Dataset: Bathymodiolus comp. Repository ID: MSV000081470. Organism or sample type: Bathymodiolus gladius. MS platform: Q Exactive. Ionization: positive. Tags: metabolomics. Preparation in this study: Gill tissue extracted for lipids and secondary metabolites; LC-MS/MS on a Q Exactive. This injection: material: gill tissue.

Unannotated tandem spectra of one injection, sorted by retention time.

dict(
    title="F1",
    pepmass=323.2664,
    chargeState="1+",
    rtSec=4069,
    mz=[323.265, 308.243, 295.837, 294.836, 276.825, 264.230, 263.218, 262.214, 232.835, 82.027, 59.050],
    y=[0.141, 0.047, 0.028, 0.213, 0.021, 0.041, 0.075, 1.000, 0.032, 0.024, 0.033]
)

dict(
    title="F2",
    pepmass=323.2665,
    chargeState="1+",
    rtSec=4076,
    mz=[323.266, 308.243, 295.837, 294.836, 264.230, 263.217, 262.214, 232.835, 59.050],
    y=[0.136, 0.043, 0.030, 0.184, 0.043, 0.077, 1.000, 0.030, 0.040]
)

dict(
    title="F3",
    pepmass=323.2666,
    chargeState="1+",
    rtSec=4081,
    mz=[323.265, 308.243, 295.836, 294.835, 264.230, 263.217, 262.214, 232.836, 59.050],
    y=[0.131, 0.042, 0.021, 0.185, 0.038, 0.073, 1.000, 0.027, 0.037]
)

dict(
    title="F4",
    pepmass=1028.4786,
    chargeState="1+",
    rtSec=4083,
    mz=[806.564, 747.491, 624.505, 623.500, 621.481, 602.524, 601.519, 491.254, 313.274, 184.073, 146.982, 95.086, 86.097, 83.086],
    y=[0.037, 0.099, 0.193, 1.000, 0.027, 0.043, 0.242, 0.045, 0.031, 0.055, 0.894, 0.031, 0.366, 0.048]
)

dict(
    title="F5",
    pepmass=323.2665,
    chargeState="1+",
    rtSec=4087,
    mz=[323.266, 308.242, 294.836, 264.230, 263.217, 262.214, 232.835, 82.027, 59.050],
    y=[0.140, 0.042, 0.160, 0.045, 0.067, 1.000, 0.032, 0.021, 0.027]
)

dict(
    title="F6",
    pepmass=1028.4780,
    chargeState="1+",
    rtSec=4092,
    mz=[806.561, 747.494, 624.502, 623.500, 621.482, 602.525, 601.519, 491.253, 313.274, 184.073, 146.982, 95.086, 90.977, 86.097],
    y=[0.039, 0.122, 0.169, 1.000, 0.041, 0.038, 0.236, 0.042, 0.036, 0.075, 0.968, 0.035, 0.037, 0.382]
)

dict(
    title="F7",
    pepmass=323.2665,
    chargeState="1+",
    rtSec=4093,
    mz=[323.265, 308.243, 294.835, 264.229, 263.217, 262.214, 232.835, 82.027, 59.050],
    y=[0.156, 0.049, 0.184, 0.039, 0.089, 1.000, 0.036, 0.021, 0.028]
)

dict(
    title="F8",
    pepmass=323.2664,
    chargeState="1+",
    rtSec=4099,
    mz=[323.265, 308.243, 295.836, 294.836, 264.229, 263.218, 262.214, 232.835, 82.027, 59.050],
    y=[0.142, 0.044, 0.023, 0.158, 0.037, 0.069, 1.000, 0.027, 0.021, 0.030]
)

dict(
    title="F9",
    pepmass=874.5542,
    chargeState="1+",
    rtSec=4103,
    mz=[747.493, 624.502, 623.500, 601.517, 528.346, 313.272, 184.074, 146.982, 95.086, 86.097, 83.086, 71.086, 71.074, 69.071],
    y=[0.120, 0.187, 1.000, 0.131, 0.047, 0.065, 0.028, 0.671, 0.033, 0.360, 0.032, 0.028, 0.029, 0.030]
)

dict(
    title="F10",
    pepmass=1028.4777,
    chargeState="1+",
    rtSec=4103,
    mz=[806.563, 748.494, 747.493, 624.504, 623.500, 602.521, 601.519, 491.253, 313.273, 184.073, 146.982, 95.086, 86.097, 81.070],
    y=[0.027, 0.024, 0.102, 0.187, 1.000, 0.028, 0.159, 0.040, 0.084, 0.046, 0.727, 0.037, 0.313, 0.034]
)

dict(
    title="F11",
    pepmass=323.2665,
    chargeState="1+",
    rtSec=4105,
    mz=[323.265, 308.243, 294.835, 264.229, 263.217, 262.214, 232.835, 82.027, 59.050],
    y=[0.143, 0.054, 0.164, 0.035, 0.075, 1.000, 0.030, 0.021, 0.032]
)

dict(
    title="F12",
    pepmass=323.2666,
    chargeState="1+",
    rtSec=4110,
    mz=[323.266, 308.243, 295.836, 294.835, 264.230, 263.217, 262.214, 232.835, 59.049],
    y=[0.155, 0.049, 0.021, 0.156, 0.038, 0.074, 1.000, 0.024, 0.030]
)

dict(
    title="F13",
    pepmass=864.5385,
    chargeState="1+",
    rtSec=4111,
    mz=[682.488, 681.484, 624.504, 623.500, 528.344, 450.336, 291.992, 248.003, 206.043, 184.073, 146.982, 104.107, 86.097, 71.086],
    y=[0.213, 1.000, 0.032, 0.104, 0.030, 0.031, 0.045, 0.029, 0.037, 0.025, 0.150, 0.030, 0.130, 0.021]
)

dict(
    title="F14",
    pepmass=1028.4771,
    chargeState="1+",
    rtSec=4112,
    mz=[806.565, 747.492, 649.513, 624.503, 623.500, 602.523, 601.518, 491.257, 313.273, 184.073, 146.982, 95.086, 86.097, 81.070],
    y=[0.032, 0.096, 0.024, 0.186, 1.000, 0.031, 0.143, 0.038, 0.099, 0.041, 0.724, 0.029, 0.304, 0.022]
)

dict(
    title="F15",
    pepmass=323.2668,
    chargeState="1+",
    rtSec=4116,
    mz=[323.266, 308.243, 294.836, 264.230, 263.217, 262.214, 232.835, 82.027, 59.050],
    y=[0.144, 0.040, 0.134, 0.040, 0.067, 1.000, 0.020, 0.022, 0.029]
)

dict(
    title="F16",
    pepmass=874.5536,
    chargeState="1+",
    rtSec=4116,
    mz=[806.562, 747.492, 624.504, 623.500, 601.518, 528.346, 491.253, 341.305, 313.273, 184.073, 146.982, 90.977, 86.097, 71.074],
    y=[0.030, 0.136, 0.172, 1.000, 0.130, 0.027, 0.031, 0.030, 0.067, 0.032, 0.637, 0.030, 0.346, 0.036]
)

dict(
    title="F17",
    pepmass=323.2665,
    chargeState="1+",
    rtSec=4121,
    mz=[323.266, 308.243, 294.836, 264.229, 263.218, 262.214, 249.207, 59.049],
    y=[0.142, 0.045, 0.127, 0.032, 0.080, 1.000, 0.020, 0.021]
)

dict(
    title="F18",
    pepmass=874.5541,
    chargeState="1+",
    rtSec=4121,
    mz=[806.562, 747.493, 624.503, 623.500, 602.520, 601.518, 341.306, 313.273, 184.074, 146.982, 95.086, 86.097, 71.086, 71.074],
    y=[0.036, 0.144, 0.183, 1.000, 0.025, 0.127, 0.034, 0.046, 0.037, 0.702, 0.035, 0.373, 0.026, 0.033]
)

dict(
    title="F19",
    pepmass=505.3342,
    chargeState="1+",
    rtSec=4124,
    mz=[505.336, 447.286, 446.275, 445.271, 184.074, 181.026, 163.015, 125.000, 95.086, 90.977, 87.100, 86.097, 71.074, 57.071],
    y=[1.000, 0.031, 0.020, 0.034, 0.014, 0.017, 0.047, 0.027, 0.008, 0.009, 0.010, 0.181, 0.008, 0.009]
)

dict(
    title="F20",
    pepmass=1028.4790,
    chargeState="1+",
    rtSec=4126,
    mz=[806.565, 747.491, 624.503, 623.500, 602.523, 601.518, 491.253, 341.306, 313.273, 184.073, 146.982, 95.086, 90.977, 86.097],
    y=[0.041, 0.093, 0.227, 1.000, 0.028, 0.134, 0.035, 0.039, 0.066, 0.052, 0.787, 0.027, 0.031, 0.311]
)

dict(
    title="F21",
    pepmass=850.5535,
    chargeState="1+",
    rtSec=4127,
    mz=[782.566, 723.493, 623.500, 600.507, 599.501, 578.518, 577.518, 528.344, 184.074, 146.982, 95.086, 86.097, 83.086, 59.050],
    y=[0.062, 0.151, 0.047, 0.097, 0.637, 0.045, 0.294, 0.044, 0.047, 1.000, 0.037, 0.418, 0.035, 0.047]
)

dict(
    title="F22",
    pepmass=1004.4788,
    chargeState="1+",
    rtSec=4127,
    mz=[731.492, 723.492, 623.500, 600.505, 599.501, 578.519, 577.518, 184.073, 146.982, 95.086, 86.097, 83.086, 71.086, 71.074],
    y=[0.027, 0.099, 0.050, 0.083, 0.479, 0.039, 0.277, 0.038, 1.000, 0.025, 0.283, 0.031, 0.028, 0.026]
)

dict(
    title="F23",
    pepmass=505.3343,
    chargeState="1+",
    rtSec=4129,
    mz=[505.335, 447.286, 446.274, 445.271, 184.073, 181.026, 163.015, 125.000, 95.086, 90.977, 87.100, 86.097, 81.070, 71.074],
    y=[1.000, 0.026, 0.018, 0.038, 0.015, 0.020, 0.045, 0.033, 0.009, 0.008, 0.010, 0.183, 0.008, 0.008]
)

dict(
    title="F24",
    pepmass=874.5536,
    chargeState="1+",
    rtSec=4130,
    mz=[748.496, 747.493, 624.504, 623.501, 601.518, 476.314, 313.274, 184.073, 146.982, 90.977, 86.097, 71.086, 71.073, 66.890],
    y=[0.041, 0.140, 0.201, 1.000, 0.134, 0.035, 0.070, 0.041, 0.815, 0.035, 0.457, 0.037, 0.040, 0.065]
)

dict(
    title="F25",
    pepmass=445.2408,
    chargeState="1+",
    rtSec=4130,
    mz=[360.028, 359.028, 355.207, 346.191, 345.188, 273.166, 220.934, 167.055, 91.058, 90.977, 86.097, 73.047, 69.070, 59.050],
    y=[0.071, 0.360, 0.044, 0.082, 1.000, 0.051, 0.051, 0.151, 0.324, 0.330, 0.111, 0.054, 0.046, 0.061]
)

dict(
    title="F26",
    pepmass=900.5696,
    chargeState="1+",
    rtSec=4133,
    mz=[832.590, 774.512, 773.507, 650.519, 649.516, 628.541, 627.533, 528.345, 339.289, 310.055, 146.982, 86.097, 71.074, 67.055],
    y=[0.040, 0.034, 0.118, 0.242, 1.000, 0.036, 0.130, 0.034, 0.053, 0.027, 0.702, 0.342, 0.030, 0.024]
)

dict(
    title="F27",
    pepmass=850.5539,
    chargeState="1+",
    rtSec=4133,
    mz=[782.558, 723.495, 600.505, 599.501, 578.524, 577.519, 528.344, 504.343, 184.073, 146.982, 86.097, 81.071, 71.073, 59.050],
    y=[0.035, 0.134, 0.116, 0.552, 0.053, 0.312, 0.044, 0.034, 0.058, 1.000, 0.411, 0.040, 0.039, 0.055]
)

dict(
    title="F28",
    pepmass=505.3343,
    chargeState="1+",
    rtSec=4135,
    mz=[505.336, 447.286, 446.274, 445.271, 184.073, 181.026, 163.015, 125.000, 97.101, 95.086, 87.100, 86.097, 83.086, 71.074],
    y=[1.000, 0.020, 0.031, 0.058, 0.020, 0.029, 0.066, 0.045, 0.009, 0.012, 0.018, 0.253, 0.009, 0.011]
)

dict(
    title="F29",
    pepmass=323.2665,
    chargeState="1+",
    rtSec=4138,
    mz=[323.266, 308.243, 294.835, 264.230, 263.217, 262.214, 82.027, 59.050],
    y=[0.139, 0.046, 0.107, 0.038, 0.089, 1.000, 0.023, 0.028]
)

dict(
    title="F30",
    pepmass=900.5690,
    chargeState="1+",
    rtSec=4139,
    mz=[832.579, 774.513, 773.509, 650.520, 649.516, 628.536, 627.534, 491.255, 367.320, 339.290, 146.982, 95.086, 86.097, 71.074],
    y=[0.040, 0.032, 0.101, 0.208, 1.000, 0.025, 0.123, 0.032, 0.026, 0.056, 0.661, 0.027, 0.328, 0.025]
)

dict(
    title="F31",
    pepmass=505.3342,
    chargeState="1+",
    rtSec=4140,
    mz=[505.336, 447.286, 446.275, 445.271, 184.073, 181.026, 163.015, 125.000, 95.086, 87.100, 86.097, 81.070, 71.074, 69.070],
    y=[1.000, 0.017, 0.027, 0.061, 0.019, 0.024, 0.072, 0.044, 0.012, 0.016, 0.254, 0.010, 0.012, 0.009]
)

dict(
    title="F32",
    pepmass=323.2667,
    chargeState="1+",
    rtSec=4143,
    mz=[323.266, 308.243, 294.836, 264.230, 263.217, 262.214, 82.027, 59.050],
    y=[0.156, 0.046, 0.109, 0.033, 0.085, 1.000, 0.020, 0.023]
)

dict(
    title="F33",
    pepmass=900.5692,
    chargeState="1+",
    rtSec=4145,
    mz=[832.584, 774.509, 773.508, 650.519, 649.516, 628.541, 627.534, 491.253, 367.320, 339.290, 146.982, 95.086, 86.097, 71.074],
    y=[0.039, 0.030, 0.107, 0.219, 1.000, 0.029, 0.118, 0.027, 0.026, 0.046, 0.717, 0.025, 0.338, 0.033]
)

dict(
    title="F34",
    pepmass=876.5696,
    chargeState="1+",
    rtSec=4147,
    mz=[808.582, 750.511, 749.507, 649.511, 626.518, 625.516, 624.504, 623.502, 604.538, 603.534, 291.992, 146.982, 95.086, 86.097],
    y=[0.044, 0.033, 0.134, 0.040, 0.111, 0.596, 0.092, 0.041, 0.037, 0.232, 0.033, 1.000, 0.039, 0.388]
)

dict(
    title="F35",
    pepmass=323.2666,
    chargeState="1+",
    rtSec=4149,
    mz=[323.266, 308.243, 294.836, 264.230, 263.217, 262.214, 59.049],
    y=[0.135, 0.050, 0.103, 0.036, 0.085, 1.000, 0.023]
)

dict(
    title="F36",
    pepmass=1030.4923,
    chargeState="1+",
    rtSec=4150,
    mz=[749.510, 649.517, 626.521, 625.516, 624.503, 623.499, 604.537, 603.534, 601.516, 184.074, 146.982, 109.101, 95.086, 86.097],
    y=[0.064, 0.059, 0.089, 0.503, 0.065, 0.171, 0.047, 0.217, 0.024, 0.039, 1.000, 0.024, 0.024, 0.314]
)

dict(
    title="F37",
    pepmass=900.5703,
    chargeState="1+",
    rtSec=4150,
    mz=[832.584, 774.509, 773.507, 650.519, 649.516, 627.534, 625.516, 614.550, 367.321, 339.289, 146.982, 95.086, 86.097, 71.074],
    y=[0.044, 0.033, 0.120, 0.233, 1.000, 0.131, 0.038, 0.059, 0.035, 0.054, 0.781, 0.040, 0.369, 0.037]
)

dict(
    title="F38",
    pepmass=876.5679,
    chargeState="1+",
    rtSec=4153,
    mz=[808.583, 749.509, 626.519, 625.516, 624.502, 604.536, 603.534, 291.992, 146.982, 104.107, 90.977, 86.097, 83.086, 81.070],
    y=[0.058, 0.141, 0.142, 0.670, 0.059, 0.065, 0.257, 0.032, 1.000, 0.033, 0.036, 0.326, 0.033, 0.034]
)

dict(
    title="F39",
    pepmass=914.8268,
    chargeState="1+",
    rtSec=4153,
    mz=[614.552, 580.290, 579.792, 579.291, 578.790, 578.294, 570.789, 569.787, 324.270, 323.267, 263.218, 262.214, 146.982, 86.097],
    y=[0.071, 0.097, 0.110, 0.103, 0.120, 0.072, 0.079, 0.052, 0.068, 0.616, 0.050, 1.000, 0.112, 0.085]
)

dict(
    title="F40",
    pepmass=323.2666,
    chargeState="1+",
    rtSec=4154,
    mz=[323.265, 308.243, 294.835, 264.229, 263.218, 262.214, 82.027, 59.050],
    y=[0.135, 0.038, 0.121, 0.042, 0.077, 1.000, 0.021, 0.026]
)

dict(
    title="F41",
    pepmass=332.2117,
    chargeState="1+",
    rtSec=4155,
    mz=[332.212, 304.865, 303.868, 286.854, 271.273, 270.270, 269.267, 268.263, 260.875, 259.878, 242.864, 98.985],
    y=[1.000, 0.126, 0.042, 0.035, 0.035, 0.346, 0.101, 0.044, 0.109, 0.034, 0.017, 0.053]
)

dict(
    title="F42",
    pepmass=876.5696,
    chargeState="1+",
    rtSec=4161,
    mz=[808.580, 749.508, 626.519, 625.515, 624.504, 604.533, 603.534, 439.223, 291.993, 146.982, 95.086, 90.977, 86.097, 83.086],
    y=[0.048, 0.149, 0.122, 0.713, 0.061, 0.050, 0.258, 0.033, 0.033, 1.000, 0.031, 0.052, 0.375, 0.034]
)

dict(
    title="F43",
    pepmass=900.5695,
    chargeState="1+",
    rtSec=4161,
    mz=[774.510, 773.508, 650.519, 649.516, 627.535, 614.545, 339.289, 146.982, 95.086, 90.977, 86.097, 81.071, 71.074],
    y=[0.038, 0.111, 0.256, 1.000, 0.097, 0.108, 0.069, 0.723, 0.030, 0.051, 0.353, 0.029, 0.045]
)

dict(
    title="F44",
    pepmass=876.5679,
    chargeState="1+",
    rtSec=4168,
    mz=[808.579, 750.508, 749.507, 626.520, 625.516, 624.501, 623.502, 604.539, 603.534, 146.982, 90.977, 86.097, 83.086, 71.074],
    y=[0.066, 0.028, 0.133, 0.116, 0.697, 0.041, 0.026, 0.047, 0.275, 1.000, 0.034, 0.336, 0.026, 0.039]
)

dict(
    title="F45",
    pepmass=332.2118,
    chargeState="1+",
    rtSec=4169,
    mz=[332.212, 304.865, 303.867, 286.854, 271.273, 270.270, 269.266, 268.263, 260.875, 259.878, 98.985],
    y=[1.000, 0.105, 0.035, 0.033, 0.033, 0.345, 0.100, 0.039, 0.091, 0.028, 0.061]
)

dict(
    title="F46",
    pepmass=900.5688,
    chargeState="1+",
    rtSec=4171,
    mz=[900.578, 832.581, 774.507, 773.509, 650.517, 649.516, 627.533, 625.517, 339.289, 146.982, 95.086, 90.977, 86.097, 71.073],
    y=[0.056, 0.036, 0.037, 0.115, 0.230, 1.000, 0.105, 0.045, 0.067, 0.757, 0.040, 0.066, 0.379, 0.048]
)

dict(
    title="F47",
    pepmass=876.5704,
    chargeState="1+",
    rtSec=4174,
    mz=[808.582, 750.509, 749.507, 626.519, 625.515, 624.503, 604.538, 603.534, 146.982, 95.086, 90.977, 86.097, 81.070, 71.074],
    y=[0.050, 0.029, 0.145, 0.118, 0.776, 0.041, 0.048, 0.259, 1.000, 0.035, 0.028, 0.312, 0.024, 0.031]
)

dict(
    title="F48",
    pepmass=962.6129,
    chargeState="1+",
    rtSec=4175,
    mz=[780.562, 779.558, 750.551, 749.547, 748.539, 719.536, 705.523, 672.748, 626.517, 625.516, 603.535, 146.982, 90.977, 86.097],
    y=[0.220, 1.000, 0.126, 0.629, 0.237, 0.132, 0.056, 0.034, 0.086, 0.263, 0.107, 0.488, 0.040, 0.156]
)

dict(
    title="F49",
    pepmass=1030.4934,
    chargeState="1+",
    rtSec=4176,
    mz=[808.580, 749.508, 649.518, 626.518, 625.516, 623.501, 604.539, 603.534, 313.274, 184.074, 146.982, 90.977, 86.097, 81.070],
    y=[0.034, 0.121, 0.039, 0.127, 0.780, 0.071, 0.033, 0.260, 0.041, 0.035, 1.000, 0.037, 0.329, 0.030]
)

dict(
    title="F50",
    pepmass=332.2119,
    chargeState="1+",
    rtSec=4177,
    mz=[332.212, 304.865, 303.868, 286.854, 285.856, 271.272, 270.270, 269.267, 268.263, 260.875, 259.878, 242.864, 98.985, 90.977],
    y=[1.000, 0.097, 0.030, 0.032, 0.010, 0.028, 0.312, 0.085, 0.039, 0.085, 0.024, 0.015, 0.048, 0.011]
)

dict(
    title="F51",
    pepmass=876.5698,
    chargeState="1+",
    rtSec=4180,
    mz=[808.582, 750.515, 749.508, 626.520, 625.516, 604.536, 603.534, 493.269, 313.273, 146.982, 95.086, 86.097, 71.074],
    y=[0.062, 0.030, 0.161, 0.182, 1.000, 0.052, 0.264, 0.037, 0.057, 0.966, 0.034, 0.348, 0.032]
)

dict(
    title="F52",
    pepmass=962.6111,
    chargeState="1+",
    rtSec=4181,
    mz=[780.561, 779.558, 750.549, 749.547, 748.539, 719.536, 705.521, 662.541, 661.537, 626.518, 625.516, 603.533, 146.982, 86.097],
    y=[0.199, 1.000, 0.084, 0.539, 0.172, 0.103, 0.040, 0.031, 0.077, 0.028, 0.109, 0.029, 0.166, 0.060]
)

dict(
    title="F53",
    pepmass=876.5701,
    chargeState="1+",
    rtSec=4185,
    mz=[808.582, 750.508, 749.508, 626.519, 625.516, 604.536, 603.534, 530.362, 493.269, 313.273, 146.982, 95.086, 86.097, 71.074],
    y=[0.071, 0.034, 0.170, 0.177, 1.000, 0.046, 0.246, 0.021, 0.037, 0.089, 0.924, 0.027, 0.350, 0.029]
)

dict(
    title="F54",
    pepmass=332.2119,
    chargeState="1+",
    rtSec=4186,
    mz=[332.212, 304.864, 303.867, 286.854, 271.273, 270.270, 269.266, 268.263, 260.874, 259.878, 258.877, 242.864, 98.985, 90.977],
    y=[1.000, 0.087, 0.025, 0.025, 0.034, 0.283, 0.089, 0.036, 0.076, 0.023, 0.010, 0.011, 0.043, 0.015]
)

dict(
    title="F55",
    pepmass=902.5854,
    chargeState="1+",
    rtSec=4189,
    mz=[834.592, 776.523, 775.525, 652.534, 651.531, 650.517, 630.553, 629.548, 625.513, 146.982, 90.977, 86.097, 81.070, 71.073],
    y=[0.044, 0.047, 0.114, 0.170, 0.801, 0.079, 0.059, 0.203, 0.038, 1.000, 0.045, 0.390, 0.031, 0.037]
)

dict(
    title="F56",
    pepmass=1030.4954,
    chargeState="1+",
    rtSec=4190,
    mz=[808.584, 749.509, 626.519, 625.516, 623.503, 604.536, 603.534, 493.269, 313.274, 184.073, 146.982, 95.086, 86.097, 81.070],
    y=[0.047, 0.111, 0.150, 0.875, 0.056, 0.036, 0.259, 0.046, 0.104, 0.045, 1.000, 0.034, 0.358, 0.035]
)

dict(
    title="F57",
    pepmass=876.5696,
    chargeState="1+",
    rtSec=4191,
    mz=[808.582, 750.516, 749.507, 626.519, 625.516, 604.538, 603.534, 493.269, 313.273, 146.982, 95.086, 86.097, 71.074],
    y=[0.064, 0.029, 0.159, 0.174, 1.000, 0.036, 0.244, 0.040, 0.082, 0.875, 0.022, 0.323, 0.031]
)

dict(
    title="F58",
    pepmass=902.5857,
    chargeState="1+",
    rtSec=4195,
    mz=[834.596, 776.530, 775.523, 652.534, 651.531, 650.520, 630.556, 629.549, 146.982, 95.086, 90.977, 86.097, 81.070, 71.074],
    y=[0.045, 0.036, 0.138, 0.203, 0.834, 0.057, 0.053, 0.260, 1.000, 0.034, 0.038, 0.356, 0.029, 0.029]
)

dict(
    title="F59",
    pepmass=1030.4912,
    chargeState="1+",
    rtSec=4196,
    mz=[749.508, 651.531, 635.535, 626.518, 625.516, 623.501, 604.534, 603.534, 313.274, 226.953, 184.073, 146.982, 90.977, 86.097],
    y=[0.113, 0.034, 0.052, 0.122, 0.814, 0.053, 0.043, 0.229, 0.073, 0.035, 0.049, 1.000, 0.034, 0.362]
)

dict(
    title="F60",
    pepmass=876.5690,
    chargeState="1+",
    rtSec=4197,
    mz=[808.583, 750.514, 749.509, 626.520, 625.516, 604.535, 603.534, 493.269, 313.274, 146.982, 90.977, 86.097, 81.070, 71.074],
    y=[0.063, 0.030, 0.151, 0.163, 1.000, 0.035, 0.236, 0.034, 0.068, 0.895, 0.027, 0.327, 0.025, 0.031]
)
